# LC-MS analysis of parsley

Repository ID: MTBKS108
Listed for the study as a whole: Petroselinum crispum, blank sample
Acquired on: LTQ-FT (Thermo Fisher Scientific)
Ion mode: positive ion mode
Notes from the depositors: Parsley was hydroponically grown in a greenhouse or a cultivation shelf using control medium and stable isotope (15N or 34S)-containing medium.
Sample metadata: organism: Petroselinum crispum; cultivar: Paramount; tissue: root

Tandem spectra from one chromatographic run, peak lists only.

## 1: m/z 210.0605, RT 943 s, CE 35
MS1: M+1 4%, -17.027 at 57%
192.8404 100
174.9496 6

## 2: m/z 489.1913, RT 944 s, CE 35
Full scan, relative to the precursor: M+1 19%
471.2205 100
398.7888 44
356.1182 34
383.2490 32
147.0517 29
377.0528 29

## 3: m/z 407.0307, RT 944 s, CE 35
391.0160 100
319.0331 14
347.0374 8
362.9632 7
373.0766 4
274.9687 3
344.9559 1
235.0363 1
303.0840 1

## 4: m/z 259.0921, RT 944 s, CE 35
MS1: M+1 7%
129.9190 100
241.0553 2
83.8943 1

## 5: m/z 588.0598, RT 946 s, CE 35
544.1557 100
395.1346 58
425.1028 42
426.0383 32
407.0613 24
382.1081 18
365.1954 14
389.0816 6
408.0206 6
305.0091 6
396.1027 5
455.1244 5
306.0187 5
334.8972 4
570.2584 4
569.2906 3
390.0372 3
366.3530 2

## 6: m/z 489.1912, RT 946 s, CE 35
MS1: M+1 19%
314.2080 100
279.2054 95
469.3449 83
378.1530 78
470.8504 77
447.2504 66
357.9955 60

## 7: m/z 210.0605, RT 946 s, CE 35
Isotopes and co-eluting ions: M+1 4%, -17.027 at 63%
192.8694 100
174.9755 6

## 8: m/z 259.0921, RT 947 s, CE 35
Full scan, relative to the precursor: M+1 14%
129.9638 100
83.9944 1

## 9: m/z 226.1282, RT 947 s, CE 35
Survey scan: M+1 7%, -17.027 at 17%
208.7643 100
162.9157 9
180.0419 7
190.8300 2
209.9756 1

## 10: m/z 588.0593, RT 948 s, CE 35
544.1529 100
425.1198 56
395.1570 51
426.0804 39
407.1543 25
382.1688 17
408.0836 14
455.0286 9
568.9875 8
365.0466 6
305.8580 3
396.1165 2
364.1016 2
276.1644 2
453.7170 2
381.1587 2
422.0027 2
437.1097 2

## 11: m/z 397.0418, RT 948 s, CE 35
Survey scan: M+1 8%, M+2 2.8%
307.0469 100
378.9778 92
335.1423 56
262.9728 55
351.1113 43
260.9880 43
249.0300 41
280.9482 39
309.0183 11
361.0435 8
289.0430 7
272.9957 7
315.0544 3
244.9995 3
246.8810 3
305.0736 2
337.0836 2
333.0084 2

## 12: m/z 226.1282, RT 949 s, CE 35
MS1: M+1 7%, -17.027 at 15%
208.8428 100
162.8863 9
180.0612 7
210.0685 2
190.9766 1
